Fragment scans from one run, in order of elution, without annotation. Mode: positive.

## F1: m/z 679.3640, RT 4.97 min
679.3628|100;
621.3093|19;
666.3672|18;
59.0630|9;
509.1840|2;
565.2456|1

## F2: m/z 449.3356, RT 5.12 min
413.2668|100;
59.0623|66;
354.3730|43;
149.0231|39;
436.3429|25;
391.2821|17;
449.3320|8;
167.0338|8;
284.2959|4

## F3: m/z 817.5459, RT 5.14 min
675.5424|100;
697.5236|90;
184.0722|32;
717.5540|30;
638.4478|29;
514.4571|19;
817.5408|17;
219.1738|6;
688.4012|6;
576.2645|4

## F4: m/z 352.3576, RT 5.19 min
352.3578|100;
195.0164|75;
149.0225|75;
279.0961|72;
195.0539|69;
219.0568|67;
177.0076|28;
177.0453|23;
237.0729|17;
279.1554|17;
209.0858|14;
279.0788|13;
237.0613|12;
121.0254|11;
59.0638|10;
153.0685|3

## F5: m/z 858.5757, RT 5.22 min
575.5008|100;
856.5729|82;
858.5679|49;
834.5903|31;
816.5817|27;
492.4774|21;
835.5260|15;
687.5394|15;
852.5512|13;
698.5259|9;
796.4849|8;
59.0627|7;
852.5867|5;
697.5204|5;
638.4440|4

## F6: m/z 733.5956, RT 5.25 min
675.5414|100;
184.0727|33;
733.5894|15

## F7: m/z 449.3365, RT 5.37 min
149.0226|100;
59.0626|85;
413.2654|71;
391.2830|52;
436.3400|27;
352.3548|26;
167.0343|22;
449.3393|17;
209.0827|17;
279.1558|13;
191.0696|11;
413.3964|5

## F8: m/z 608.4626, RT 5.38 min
608.4578|100;
391.2821|96;
413.2666|84;
458.4166|67;
352.3589|55;
436.3388|55;
149.0240|31;
184.0726|27;
279.1565|22;
301.1393|20;
449.3373|18;
325.3328|15;
209.0819|15;
325.3106|12;
174.1475|11;
191.0737|10;
167.0376|9;
492.3143|8;
492.3988|8;
447.3418|8;
251.0503|8;
149.0369|6

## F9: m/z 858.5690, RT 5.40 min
723.5391|100;
728.5231|44;
664.4653|39;
219.1742|26;
540.4735|23;
817.5408|21;
564.3427|14;
858.5735|12;
184.0723|8;
782.5137|7;
697.5319|7;
632.3386|6;
346.1755|5

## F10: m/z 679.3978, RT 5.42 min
184.0737|100;
679.3940|59;
621.3444|53;
185.0772|10;
59.0632|7;
340.3582|5

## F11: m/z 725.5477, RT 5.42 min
725.5456|100;
679.5078|57;
678.5046|50;
679.3944|31;
666.4687|19;
184.0735|17;
621.3445|12;
542.4794|10;
665.4673|4;
541.4769|4;
340.3560|3;
185.0764|3

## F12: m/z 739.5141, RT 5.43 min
725.5462|100;
739.5124|37;
679.5090|25;
678.5040|22;
666.4731|20;
679.3932|13;
542.4820|13;
680.4381|7;
621.3458|6;
541.4775|5;
665.4688|5

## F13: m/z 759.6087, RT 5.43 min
725.5455|100;
701.5577|84;
739.5121|82;
184.0735|43;
679.5076|26;
666.4717|23;
678.5039|22;
680.4388|20;
542.4811|14;
679.3967|11;
621.3424|6;
665.4668|5;
556.4515|4

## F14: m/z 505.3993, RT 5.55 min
469.3646|100;
469.3283|21;
59.0636|15;
492.4055|12;
429.3748|10;
492.4373|8;
447.3447|6

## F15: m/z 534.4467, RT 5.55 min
469.3643|100;
469.3291|16;
492.4050|13;
429.3690|12;
505.3976|8;
447.3427|7;
88.1128|6

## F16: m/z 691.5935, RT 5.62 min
184.0736|100;
185.0768|28;
186.0775|12

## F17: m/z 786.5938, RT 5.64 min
778.5374|100;
774.5617|46;
184.0738|31;
786.5973|25;
754.5363|16;
766.5368|8;
711.5400|7

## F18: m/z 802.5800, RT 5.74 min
219.1744|100;
220.1777|60;
785.5260|33;
730.5347|4

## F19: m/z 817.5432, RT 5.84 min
817.5437|100;
219.1736|67;
730.5368|38;
184.0729|17;
179.1058|15;
744.4594|10;
688.3951|7;
759.5649|7;
235.1673|4;
632.3290|3

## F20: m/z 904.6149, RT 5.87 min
627.5331|100;
854.5662|15;
887.5607|14;
341.3037|4

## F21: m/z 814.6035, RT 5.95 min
804.5497|100;
756.5505|47;
780.5527|39;
184.0724|26;
814.6043|11

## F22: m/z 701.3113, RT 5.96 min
184.0726|100;
124.9944|5

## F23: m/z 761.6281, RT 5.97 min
725.5543|100;
703.5718|48;
666.4807|35;
542.4886|23;
184.0723|17;
761.6190|6

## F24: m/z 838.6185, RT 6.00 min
780.5522|100;
828.5502|33;
184.0728|12;
769.4744|5;
645.4819|5

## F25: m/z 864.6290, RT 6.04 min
806.5656|100;
790.5315|27;
864.6193|24;
184.0720|13;
369.3495|7

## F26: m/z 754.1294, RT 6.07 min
730.5865|100;
184.0727|38;
706.5397|4

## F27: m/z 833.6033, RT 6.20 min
184.0731|100;
681.4708|77;
698.4975|34;
185.0760|11;
830.9186|5

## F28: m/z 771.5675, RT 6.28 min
771.5713|100;
764.5461|79;
623.5010|51;
184.0727|34;
579.5325|30;
717.5869|15;
582.5414|15;
754.5319|12;
580.5361|5;
581.5389|4;
185.0754|3

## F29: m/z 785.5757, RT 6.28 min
785.5765|100;
771.5700|35;
184.0725|21;
764.5450|16;
623.4988|9;
582.5417|6;
185.0753|5;
579.5311|4;
186.0764|3;
717.5870|3;
754.5403|2;
580.5360|2;
581.5409|2

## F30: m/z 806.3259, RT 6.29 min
184.0722|100;
803.9836|20;
794.5621|6;
184.9595|6;
124.9993|5

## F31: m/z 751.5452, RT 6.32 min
734.5570|100;
579.5297|16;
184.0725|16;
732.5505|12

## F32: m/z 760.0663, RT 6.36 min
184.0726|100;
185.0754|25;
186.0772|5;
124.9997|4;
758.5661|4

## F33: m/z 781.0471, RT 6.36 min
184.0730|100;
760.5722|78;
759.5690|58;
185.0762|20;
758.5655|6;
186.0770|5;
722.4802|4

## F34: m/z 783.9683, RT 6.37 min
184.0725|100;
185.0754|22;
781.0590|4

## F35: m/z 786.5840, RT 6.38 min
786.5818|100;
783.5695|75;
184.0729|71;
185.0758|16;
784.5737|12;
186.0768|6

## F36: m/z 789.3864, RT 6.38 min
786.5806|100;
783.5679|25;
184.0722|12;
185.0758|4;
784.5724|4

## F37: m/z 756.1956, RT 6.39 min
184.0719|100;
124.9970|5

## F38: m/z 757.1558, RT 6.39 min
184.0719|100

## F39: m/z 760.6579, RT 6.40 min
184.0728|100;
185.0756|42;
186.0775|18;
758.1394|9;
124.9997|4

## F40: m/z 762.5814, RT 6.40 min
762.5825|100;
184.0733|90;
760.5755|84;
185.0763|30;
186.0774|17

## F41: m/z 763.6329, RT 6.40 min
760.5731|100;
184.0729|54;
185.0757|25;
186.0778|24;
761.5775|10;
187.0794|6

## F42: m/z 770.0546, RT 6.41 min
762.5779|100;
763.5818|71;
184.0727|49;
760.5720|43;
758.5642|33;
759.5715|25;
580.5356|24;
581.5409|10;
185.0763|7;
761.5770|6;
186.0768|5;
721.4736|5;
597.4829|5;
579.5330|4

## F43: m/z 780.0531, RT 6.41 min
759.5701|100;
758.5657|93;
184.0725|86;
770.5662|75;
762.5769|63;
760.5717|57;
763.5784|41;
721.4769|40;
597.4810|33;
580.5353|27;
581.5381|14;
575.5009|10;
722.4766|7;
579.5348|6;
146.9809|6;
185.0758|5;
598.4886|4;
761.5803|4

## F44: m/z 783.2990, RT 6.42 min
184.0726|100;
185.0754|25;
781.0608|9;
780.5483|7

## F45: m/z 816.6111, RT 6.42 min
783.5706|100;
184.0733|77;
758.5677|44;
185.0762|11;
816.6136|11

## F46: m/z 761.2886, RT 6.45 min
184.0733|100;
185.0760|34;
186.0774|22;
740.5195|9;
599.5015|9

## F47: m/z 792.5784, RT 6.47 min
792.5872|100;
761.5760|41;
184.0728|38;
758.5670|18;
759.5700|17;
760.5731|7;
784.5782|4;
783.5685|4;
782.5648|3;
185.0757|3;
785.5812|3

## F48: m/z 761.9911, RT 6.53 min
184.0731|100;
743.6001|75;
185.0760|31;
602.5205|26;
186.0771|21;
575.4999|21;
716.5208|19;
743.5318|6

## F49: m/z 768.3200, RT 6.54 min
766.5590|100;
758.5659|78;
625.5153|68;
759.5695|49;
184.0727|42;
761.5765|36;
760.5723|33;
579.5310|16;
627.5237|10;
762.5764|6;
339.2896|6

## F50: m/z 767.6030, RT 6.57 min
758.5661|100;
759.5700|95;
184.0727|40;
626.5199|25;
605.3122|17;
760.5717|9;
575.3019|6

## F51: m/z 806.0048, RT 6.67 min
797.5856|100;
184.0728|33;
784.5806|14;
785.5842|13;
747.4891|10;
623.4971|9;
786.5864|5

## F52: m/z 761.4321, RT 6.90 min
184.0729|100;
185.0755|30;
759.1486|16;
745.5924|10;
744.5870|7;
124.9998|6;
184.9602|5

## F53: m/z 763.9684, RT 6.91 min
184.0733|100;
761.5868|52;
185.0759|23;
186.0773|9

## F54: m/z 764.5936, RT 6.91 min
764.5944|100;
184.0730|42;
761.5852|19;
185.0760|17;
186.0773|14;
579.5324|5;
187.0805|2

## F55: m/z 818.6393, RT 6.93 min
811.6020|100;
184.0732|60;
760.5839|53;
185.0762|4

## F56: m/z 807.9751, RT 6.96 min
758.5668|100;
184.0727|41

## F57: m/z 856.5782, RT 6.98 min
837.6146|100;
184.0727|13;
834.5965|11;
856.5769|9

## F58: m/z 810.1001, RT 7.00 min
184.0726|100;
808.0026|15;
184.9600|4;
124.9997|4

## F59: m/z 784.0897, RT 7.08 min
768.5778|100;
184.0731|72;
627.5324|62;
341.3050|5

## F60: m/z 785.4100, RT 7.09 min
184.0727|100;
185.0752|9;
782.5635|5

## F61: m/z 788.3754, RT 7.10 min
184.0725|100;
185.0755|35;
186.0772|13;
786.0774|8;
785.5846|7

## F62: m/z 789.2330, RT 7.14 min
184.0733|100;
185.0762|30;
744.5737|24;
603.5323|21;
186.0773|16

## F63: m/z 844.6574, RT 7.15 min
786.5995|100;
789.6087|65;
184.0732|25;
788.6038|23;
844.6482|22

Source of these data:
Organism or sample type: Homo sapiens
Material: plasma
Data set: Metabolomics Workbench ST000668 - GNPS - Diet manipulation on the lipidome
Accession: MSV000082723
